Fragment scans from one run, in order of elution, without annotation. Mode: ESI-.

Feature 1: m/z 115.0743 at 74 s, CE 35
Peak m/z: 65.035, 68.994, 71.012, 71.049, 115.074
rel. int.: 4.6, 11.8, 100.0, 14.6, 56.3

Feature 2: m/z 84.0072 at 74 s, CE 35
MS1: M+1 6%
Peak m/z: 53.320, 54.297, 75.193
rel. int.: 85.8, 86.3, 100.0

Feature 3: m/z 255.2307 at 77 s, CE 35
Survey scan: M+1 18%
Peak m/z: 71.909, 141.844, 166.052, 168.048, 255.231
rel. int.: 1.0, 1.2, 3.5, 1.3, 100.0

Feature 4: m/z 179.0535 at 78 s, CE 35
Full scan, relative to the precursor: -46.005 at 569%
Peak m/z: 87.007, 108.932, 158.986, 161.043, 179.054
rel. int.: 95.4, 64.4, 100.0, 82.6, 88.8

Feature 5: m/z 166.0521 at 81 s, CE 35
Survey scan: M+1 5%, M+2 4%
Peak m/z: 68.994, 79.955, 80.963, 166.052
rel. int.: 4.0, 35.6, 2.7, 100.0

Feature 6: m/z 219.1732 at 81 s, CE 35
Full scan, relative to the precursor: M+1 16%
Peak m/z: 219.080, 219.115, 219.139, 219.173, 219.196, 219.217, 219.255
rel. int.: 0.8, 0.6, 0.9, 100.0, 0.6, 1.0, 1.0

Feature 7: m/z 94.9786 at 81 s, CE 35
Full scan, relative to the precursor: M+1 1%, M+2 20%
Peak m/z: 76.968, 94.979
rel. int.: 100.0, 85.2

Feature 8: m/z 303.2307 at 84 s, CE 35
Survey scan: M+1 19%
Peak m/z: 59.012, 79.955, 109.055, 158.846, 259.240, 300.727, 303.230
rel. int.: 57.0, 11.7, 6.7, 7.2, 15.4, 7.1, 100.0

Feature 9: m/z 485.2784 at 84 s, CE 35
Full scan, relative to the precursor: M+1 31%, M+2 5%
Peak m/z: 53.918, 53.921, 469.248, 485.278
rel. int.: 1.0, 4.9, 0.6, 100.0

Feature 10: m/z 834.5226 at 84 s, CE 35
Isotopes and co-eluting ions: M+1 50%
Peak m/z: 78.957, 96.968, 152.994, 283.262
rel. int.: 22.1, 4.1, 47.9, 100.0

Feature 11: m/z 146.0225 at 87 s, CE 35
Peak m/z: 54.069, 81.978, 91.240, 92.392
rel. int.: 52.1, 52.0, 100.0, 65.0

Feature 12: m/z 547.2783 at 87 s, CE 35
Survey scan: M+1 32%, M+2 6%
Peak m/z: 53.921, 485.278
rel. int.: 4.8, 100.0

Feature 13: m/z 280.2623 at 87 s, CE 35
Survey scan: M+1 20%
Peak m/z: 58.028, 280.262
rel. int.: 92.0, 100.0

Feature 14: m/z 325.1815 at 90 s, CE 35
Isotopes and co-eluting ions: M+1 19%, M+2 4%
Peak m/z: 183.010, 216.007, 325.182
rel. int.: 7.8, 0.6, 100.0

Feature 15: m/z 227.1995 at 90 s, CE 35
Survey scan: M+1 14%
Peak m/z: 227.110, 227.152, 227.200, 227.236
rel. int.: 1.2, 1.1, 100.0, 1.2

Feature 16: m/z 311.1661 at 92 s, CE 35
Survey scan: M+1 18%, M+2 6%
Peak m/z: 183.010, 184.018, 216.009, 311.166
rel. int.: 8.1, 0.6, 0.8, 100.0

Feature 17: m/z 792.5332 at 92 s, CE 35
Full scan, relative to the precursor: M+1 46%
Peak m/z: 78.957, 124.999, 152.994, 163.014, 179.009, 227.200, 253.215, 255.231, 281.246
rel. int.: 24.2, 54.6, 10.3, 8.0, 9.1, 14.2, 91.1, 100.0, 12.5

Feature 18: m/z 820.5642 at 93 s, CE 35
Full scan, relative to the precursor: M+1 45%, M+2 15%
Peak m/z: 78.957, 124.999, 152.994, 163.014, 179.009, 253.215, 255.231, 281.246
rel. int.: 22.2, 47.0, 10.1, 7.3, 8.0, 5.1, 92.2, 100.0

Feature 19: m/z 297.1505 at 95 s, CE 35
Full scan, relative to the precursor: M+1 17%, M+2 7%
Peak m/z: 58.028, 125.095, 139.111, 170.116, 171.120, 183.010, 184.018, 216.008, 253.252, 278.247, 279.253, 297.150
rel. int.: 4.6, 0.6, 1.0, 1.5, 0.7, 8.4, 0.8, 0.8, 0.6, 1.5, 1.3, 100.0

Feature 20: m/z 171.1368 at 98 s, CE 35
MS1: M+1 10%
Peak m/z: 96.958, 171.137
rel. int.: 0.6, 100.0

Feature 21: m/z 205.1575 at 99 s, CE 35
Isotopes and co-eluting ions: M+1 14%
Peak m/z: 205.081, 205.117, 205.157, 205.189, 205.225, 205.247
rel. int.: 1.2, 1.0, 100.0, 1.6, 0.7, 0.5

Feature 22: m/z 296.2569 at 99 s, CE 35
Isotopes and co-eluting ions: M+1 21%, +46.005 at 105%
Peak m/z: 58.028, 125.095, 139.111, 142.122, 152.106, 154.122, 155.142, 156.101, 169.157, 170.116, 276.231, 278.247, 294.242, 296.257
rel. int.: 100.0, 13.6, 26.9, 11.5, 8.5, 8.1, 6.4, 8.3, 7.2, 47.0, 6.6, 55.0, 6.2, 50.4

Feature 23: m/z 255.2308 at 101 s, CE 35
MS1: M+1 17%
Peak m/z: 255.122, 255.187, 255.230, 255.288
rel. int.: 1.0, 0.7, 100.0, 0.6

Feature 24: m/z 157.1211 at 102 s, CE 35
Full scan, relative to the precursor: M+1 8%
Peak m/z: 157.065, 157.086, 157.121, 157.143, 157.170
rel. int.: 1.1, 0.6, 100.0, 1.4, 1.2

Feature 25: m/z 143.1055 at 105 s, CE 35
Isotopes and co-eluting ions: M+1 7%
Peak m/z: 143.061, 143.105, 143.129, 143.156
rel. int.: 1.4, 100.0, 1.4, 0.9

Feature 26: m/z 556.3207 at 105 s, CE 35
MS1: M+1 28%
Peak m/z: 78.957, 96.968, 111.955, 124.999, 152.994, 179.009, 180.017, 255.231, 409.232
rel. int.: 35.5, 6.3, 4.8, 23.4, 70.8, 4.2, 9.4, 100.0, 6.3

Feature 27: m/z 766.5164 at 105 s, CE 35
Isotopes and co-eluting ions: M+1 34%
Peak m/z: 78.957, 124.999, 152.994, 163.014, 179.009, 227.199, 253.215, 255.231, 283.262, 303.231
rel. int.: 28.1, 61.0, 9.9, 8.4, 9.8, 98.0, 5.3, 100.0, 7.3, 6.0

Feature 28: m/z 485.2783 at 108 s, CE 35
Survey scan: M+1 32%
Peak m/z: 53.918, 53.921, 469.248, 485.278
rel. int.: 1.2, 4.8, 0.5, 100.0

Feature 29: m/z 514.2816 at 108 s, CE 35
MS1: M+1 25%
Peak m/z: 52.570, 57.141, 57.144, 61.987, 70.779, 91.242, 210.409, 337.523, 514.280
rel. int.: 1.3, 2.3, 4.2, 2.0, 1.6, 4.8, 1.7, 2.2, 100.0

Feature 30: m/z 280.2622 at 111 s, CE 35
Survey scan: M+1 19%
Peak m/z: 58.028, 280.262
rel. int.: 91.1, 100.0

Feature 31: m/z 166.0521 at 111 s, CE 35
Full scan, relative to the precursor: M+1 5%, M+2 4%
Peak m/z: 68.994, 79.955, 80.963, 166.052
rel. int.: 5.1, 36.6, 3.3, 100.0

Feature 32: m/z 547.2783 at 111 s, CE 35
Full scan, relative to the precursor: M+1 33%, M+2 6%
Peak m/z: 53.921, 485.278
rel. int.: 4.9, 100.0

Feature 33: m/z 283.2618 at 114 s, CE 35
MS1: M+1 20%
Peak m/z: 283.131, 283.198, 283.262
rel. int.: 1.1, 0.9, 100.0

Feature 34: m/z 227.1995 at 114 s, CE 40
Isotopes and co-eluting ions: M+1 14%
Peak m/z: 139.111, 194.886, 209.163, 227.200
rel. int.: 0.6, 0.5, 1.4, 100.0

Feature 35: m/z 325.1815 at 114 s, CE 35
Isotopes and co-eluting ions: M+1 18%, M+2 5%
Peak m/z: 58.028, 183.010, 216.008, 280.262, 281.265, 325.182
rel. int.: 0.6, 7.9, 0.6, 0.6, 0.9, 100.0

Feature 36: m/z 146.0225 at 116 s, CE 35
Peak m/z: 64.988, 70.600, 75.506, 75.538, 85.027, 86.356, 87.007, 91.242, 94.496
rel. int.: 20.5, 19.8, 24.7, 18.7, 32.2, 22.3, 39.4, 100.0, 19.4

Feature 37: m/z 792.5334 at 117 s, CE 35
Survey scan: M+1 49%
Peak m/z: 78.957, 124.999, 152.994, 163.014, 179.009, 227.199, 253.215, 255.231, 281.246
rel. int.: 24.0, 54.6, 10.7, 7.8, 9.5, 13.7, 90.6, 100.0, 10.6

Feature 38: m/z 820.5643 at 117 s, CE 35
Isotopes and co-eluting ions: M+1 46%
Peak m/z: 78.957, 124.999, 152.994, 163.014, 179.009, 253.215, 255.231, 281.246
rel. int.: 21.8, 47.9, 10.1, 6.6, 8.7, 4.6, 92.9, 100.0

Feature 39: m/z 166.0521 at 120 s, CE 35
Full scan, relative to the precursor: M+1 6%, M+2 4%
Peak m/z: 54.038, 57.033, 68.994, 71.012, 81.951, 82.959, 125.094, 129.834, 153.004
rel. int.: 5.5, 10.1, 8.4, 11.4, 100.0, 8.3, 14.7, 5.9, 12.5

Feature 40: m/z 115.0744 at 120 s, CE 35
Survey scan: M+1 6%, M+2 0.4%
Peak m/z: 71.012, 115.074
rel. int.: 2.1, 100.0

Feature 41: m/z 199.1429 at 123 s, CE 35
Peak m/z: 58.992, 68.994, 79.955, 119.048, 128.995, 135.043, 146.986, 181.132
rel. int.: 11.3, 14.4, 4.6, 36.2, 49.8, 18.4, 7.6, 100.0

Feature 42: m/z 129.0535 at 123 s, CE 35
Peak m/z: 58.992, 68.994, 85.028, 85.064, 111.043, 129.053
rel. int.: 100.0, 88.3, 14.3, 4.8, 5.1, 25.9

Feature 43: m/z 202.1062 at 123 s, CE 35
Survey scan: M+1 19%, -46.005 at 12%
Peak m/z: 64.070, 79.955, 80.963, 87.007, 94.064, 98.052, 106.979, 123.043, 130.085, 134.113, 140.069, 146.885, 158.117, 202.106
rel. int.: 7.2, 37.3, 24.0, 8.6, 9.6, 8.1, 22.2, 10.5, 59.2, 8.4, 8.6, 7.6, 28.8, 100.0

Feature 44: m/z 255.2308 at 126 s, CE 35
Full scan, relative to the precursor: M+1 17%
Peak m/z: 78.957, 134.045, 255.230
rel. int.: 1.4, 0.8, 100.0

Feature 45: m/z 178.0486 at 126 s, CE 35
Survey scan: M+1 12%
Peak m/z: 66.939, 68.994, 78.957, 79.876, 80.964, 87.007, 127.135, 142.042, 148.999
rel. int.: 8.6, 8.6, 26.1, 9.3, 10.6, 12.6, 10.0, 11.9, 100.0

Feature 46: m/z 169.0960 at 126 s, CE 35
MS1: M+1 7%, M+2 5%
Peak m/z: 50.002, 52.018, 56.989, 65.996, 66.033, 67.081, 68.012, 71.012, 82.028, 125.095, 140.070, 142.121, 152.106, 169.096
rel. int.: 0.7, 0.8, 0.7, 1.0, 2.8, 0.8, 1.4, 7.0, 3.0, 4.5, 2.1, 1.9, 1.1, 100.0

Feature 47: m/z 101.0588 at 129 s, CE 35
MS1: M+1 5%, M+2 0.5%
Peak m/z: 56.994, 60.991, 61.986, 73.028, 101.059
rel. int.: 50.9, 30.7, 2.8, 2.2, 100.0

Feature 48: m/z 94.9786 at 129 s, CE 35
Peak m/z: 76.968, 94.979
rel. int.: 100.0, 86.6

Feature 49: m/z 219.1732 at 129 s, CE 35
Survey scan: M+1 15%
Peak m/z: 219.089, 219.138, 219.173, 219.269
rel. int.: 1.1, 1.2, 100.0, 0.8

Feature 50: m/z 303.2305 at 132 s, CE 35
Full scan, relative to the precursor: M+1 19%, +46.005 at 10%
Peak m/z: 50.466, 53.130, 58.121, 66.647, 67.671, 91.242, 303.229
rel. int.: 31.0, 31.9, 34.9, 34.9, 39.1, 37.0, 100.0

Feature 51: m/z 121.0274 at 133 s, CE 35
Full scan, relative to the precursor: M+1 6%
Peak m/z: 79.955, 93.033, 108.020, 121.027
rel. int.: 1.5, 5.7, 2.1, 100.0

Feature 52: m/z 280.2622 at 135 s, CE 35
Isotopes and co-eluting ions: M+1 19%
Peak m/z: 58.028, 280.262
rel. int.: 78.7, 100.0

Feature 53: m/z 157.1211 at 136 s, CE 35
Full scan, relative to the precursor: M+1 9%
Peak m/z: 74.023, 85.027, 90.969, 95.048, 113.059, 114.091, 116.069, 157.121
rel. int.: 2.1, 1.4, 6.0, 1.2, 7.3, 1.6, 6.3, 100.0

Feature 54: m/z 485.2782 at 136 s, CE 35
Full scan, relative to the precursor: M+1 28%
Peak m/z: 53.918, 53.921, 469.247, 485.278
rel. int.: 1.1, 4.8, 0.8, 100.0

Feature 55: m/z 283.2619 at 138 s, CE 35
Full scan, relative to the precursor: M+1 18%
Peak m/z: 166.052, 283.262
rel. int.: 1.2, 100.0

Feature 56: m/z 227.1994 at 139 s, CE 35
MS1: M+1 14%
Peak m/z: 73.027, 209.164, 227.200
rel. int.: 0.7, 0.7, 100.0

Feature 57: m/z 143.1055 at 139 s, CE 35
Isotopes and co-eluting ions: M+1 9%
Peak m/z: 54.965, 74.023, 80.993, 99.043, 99.924, 143.105
rel. int.: 1.3, 1.7, 1.6, 4.0, 3.0, 100.0

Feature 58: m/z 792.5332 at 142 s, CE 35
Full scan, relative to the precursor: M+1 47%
Peak m/z: 78.957, 124.999, 152.994, 163.014, 179.009, 227.199, 253.215, 255.231, 281.246
rel. int.: 23.4, 53.3, 10.5, 8.0, 7.9, 13.1, 86.1, 100.0, 11.4

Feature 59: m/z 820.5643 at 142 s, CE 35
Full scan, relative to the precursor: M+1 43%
Peak m/z: 78.957, 124.999, 152.994, 163.014, 179.009, 255.231, 281.246
rel. int.: 22.3, 46.3, 9.1, 7.0, 8.3, 91.4, 100.0

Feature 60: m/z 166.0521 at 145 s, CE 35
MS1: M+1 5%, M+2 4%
Peak m/z: 68.994, 79.955, 80.963, 166.052
rel. int.: 4.0, 39.6, 3.2, 100.0

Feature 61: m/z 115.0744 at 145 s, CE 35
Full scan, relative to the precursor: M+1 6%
Peak m/z: 59.012, 68.994, 71.012, 71.048, 72.016, 115.074
rel. int.: 1.7, 2.2, 29.3, 4.5, 1.7, 100.0

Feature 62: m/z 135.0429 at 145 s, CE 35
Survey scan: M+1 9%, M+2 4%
Peak m/z: 75.007, 90.969, 91.053, 94.979, 107.048, 108.020, 109.940, 135.042
rel. int.: 11.2, 9.9, 8.8, 9.3, 4.4, 5.8, 100.0, 80.3

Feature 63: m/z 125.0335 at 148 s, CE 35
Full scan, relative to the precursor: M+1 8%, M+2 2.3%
Peak m/z: 56.979, 83.990, 125.033
rel. int.: 1.8, 2.8, 100.0

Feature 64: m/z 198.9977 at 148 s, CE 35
Peak m/z: 58.992, 68.994, 119.048, 128.995, 135.043, 146.985, 181.132
rel. int.: 20.2, 25.3, 5.3, 100.0, 5.0, 14.9, 43.3

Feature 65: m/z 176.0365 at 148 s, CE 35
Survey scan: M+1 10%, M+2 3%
Peak m/z: 65.038, 84.044, 98.023, 128.033, 134.009, 176.037
rel. int.: 5.5, 46.1, 100.0, 43.4, 5.4, 15.3

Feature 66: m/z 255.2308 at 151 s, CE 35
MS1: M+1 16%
Peak m/z: 78.957, 134.045, 166.051, 237.219, 255.230
rel. int.: 1.1, 0.6, 0.7, 0.5, 100.0

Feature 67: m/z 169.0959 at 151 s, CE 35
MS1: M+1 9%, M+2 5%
Peak m/z: 64.929, 71.012, 81.951, 125.095, 153.090, 169.096
rel. int.: 1.9, 7.3, 3.1, 5.1, 2.5, 100.0

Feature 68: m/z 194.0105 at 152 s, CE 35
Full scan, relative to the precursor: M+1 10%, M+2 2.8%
Peak m/z: 79.955, 80.963, 86.023, 106.979, 121.989, 124.005, 176.927, 194.011
rel. int.: 10.6, 14.9, 6.0, 12.4, 4.5, 48.7, 3.1, 100.0

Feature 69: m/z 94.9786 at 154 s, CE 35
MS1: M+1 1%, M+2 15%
Peak m/z: 76.968, 94.979
rel. int.: 100.0, 85.5

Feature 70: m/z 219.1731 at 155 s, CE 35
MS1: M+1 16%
Peak m/z: 219.080, 219.114, 219.130, 219.173, 219.254
rel. int.: 1.2, 0.8, 1.0, 100.0, 1.0

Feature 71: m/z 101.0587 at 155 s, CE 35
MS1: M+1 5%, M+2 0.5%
Peak m/z: 56.994, 60.991, 61.987, 101.059
rel. int.: 69.5, 39.3, 3.2, 100.0

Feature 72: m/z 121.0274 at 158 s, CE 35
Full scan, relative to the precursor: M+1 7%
Peak m/z: 56.962, 88.094, 93.033, 121.027
rel. int.: 1.2, 1.4, 5.0, 100.0

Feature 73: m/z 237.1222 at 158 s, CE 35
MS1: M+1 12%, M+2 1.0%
Peak m/z: 79.956, 166.052, 193.132, 237.122
rel. int.: 2.3, 38.2, 14.2, 100.0

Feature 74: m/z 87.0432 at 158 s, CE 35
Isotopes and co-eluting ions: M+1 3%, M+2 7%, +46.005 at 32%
Peak m/z: 62.615, 82.721, 87.043
rel. int.: 1.8, 2.0, 100.0

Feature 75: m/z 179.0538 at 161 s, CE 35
Peak m/z: 78.957, 87.007, 103.092, 105.867, 148.999, 158.985, 161.043, 179.054
rel. int.: 26.8, 36.5, 20.8, 18.9, 100.0, 23.3, 42.2, 36.0

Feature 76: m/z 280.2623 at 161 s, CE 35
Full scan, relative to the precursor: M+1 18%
Peak m/z: 58.028, 280.262
rel. int.: 100.0, 98.5

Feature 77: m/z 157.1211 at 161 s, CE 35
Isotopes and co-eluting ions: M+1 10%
Peak m/z: 66.964, 74.023, 80.876, 85.028, 90.969, 106.910, 113.059, 113.095, 114.054, 114.091, 116.069, 134.971, 139.083, 157.121
rel. int.: 1.6, 2.6, 1.7, 1.9, 10.6, 1.6, 10.5, 2.6, 2.8, 1.9, 5.4, 2.5, 1.6, 100.0

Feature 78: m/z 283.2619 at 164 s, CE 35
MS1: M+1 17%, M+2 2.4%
Peak m/z: 56.901, 77.913, 166.052, 263.823, 283.262
rel. int.: 0.5, 0.6, 3.0, 0.9, 100.0

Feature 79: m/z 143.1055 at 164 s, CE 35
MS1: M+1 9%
Peak m/z: 54.085, 59.012, 71.048, 73.010, 76.989, 78.998, 99.043, 99.924, 100.021, 125.059, 143.105
rel. int.: 2.1, 2.6, 3.8, 5.8, 4.2, 3.6, 8.8, 6.8, 23.9, 4.4, 100.0

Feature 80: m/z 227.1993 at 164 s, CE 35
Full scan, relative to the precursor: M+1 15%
Peak m/z: 73.028, 118.876, 224.842, 227.200
rel. int.: 4.9, 2.8, 2.4, 100.0

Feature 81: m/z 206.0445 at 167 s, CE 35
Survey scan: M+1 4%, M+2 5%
Peak m/z: 79.955, 166.052
rel. int.: 6.5, 100.0

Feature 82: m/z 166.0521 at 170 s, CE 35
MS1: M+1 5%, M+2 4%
Peak m/z: 68.994, 79.955, 80.963, 166.052
rel. int.: 3.8, 38.1, 3.7, 100.0

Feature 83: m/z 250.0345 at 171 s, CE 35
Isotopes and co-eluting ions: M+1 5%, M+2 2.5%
Peak m/z: 166.052
rel. int.: 100.0

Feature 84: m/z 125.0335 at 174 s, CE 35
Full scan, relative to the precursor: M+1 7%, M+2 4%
Peak m/z: 51.944, 74.877, 88.950, 100.136, 125.033
rel. int.: 3.5, 4.4, 4.0, 5.6, 100.0

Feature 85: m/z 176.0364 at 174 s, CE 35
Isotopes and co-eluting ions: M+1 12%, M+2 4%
Peak m/z: 72.991, 75.007, 84.043, 85.028, 98.023, 109.026, 128.033, 128.995, 140.139, 176.036
rel. int.: 65.8, 21.6, 43.3, 19.1, 100.0, 13.5, 55.3, 16.2, 12.7, 35.5

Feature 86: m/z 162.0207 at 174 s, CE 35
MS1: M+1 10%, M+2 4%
Peak m/z: 76.005, 84.044, 96.964, 122.965, 127.921
rel. int.: 21.2, 100.0, 36.7, 20.4, 18.2

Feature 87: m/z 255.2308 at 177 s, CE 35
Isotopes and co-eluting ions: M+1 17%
Peak m/z: 78.957, 88.038, 134.046, 134.870, 166.052, 240.064, 247.800, 255.231
rel. int.: 2.1, 0.8, 1.3, 0.8, 1.9, 0.8, 0.9, 100.0

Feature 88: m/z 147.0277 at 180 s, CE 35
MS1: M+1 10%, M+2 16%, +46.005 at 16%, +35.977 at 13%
Peak m/z: 59.012, 61.987, 85.027, 87.006, 147.027
rel. int.: 36.2, 45.9, 40.0, 54.4, 100.0

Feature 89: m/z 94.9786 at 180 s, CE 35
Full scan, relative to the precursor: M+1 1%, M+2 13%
Peak m/z: 76.968, 94.979
rel. int.: 100.0, 84.4

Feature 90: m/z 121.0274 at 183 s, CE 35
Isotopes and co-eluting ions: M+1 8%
Peak m/z: 51.020, 93.032, 113.124, 121.027
rel. int.: 1.3, 6.8, 1.8, 100.0

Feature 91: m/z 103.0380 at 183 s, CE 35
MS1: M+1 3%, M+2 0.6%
Peak m/z: 57.033, 59.012, 59.023, 59.049, 60.007, 85.027, 103.038
rel. int.: 53.0, 17.2, 2.3, 2.4, 13.3, 2.7, 100.0

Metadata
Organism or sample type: Mus musculus
Instrument: Thermo Q Exactive Orbitrap
Health: normal pregnancy (euglycemic)
Genotype: wild type dam
Treatment: 13C-glucose infusion of dam for 3 hours
Material: fetal brain
Time: embryonic day 18
Data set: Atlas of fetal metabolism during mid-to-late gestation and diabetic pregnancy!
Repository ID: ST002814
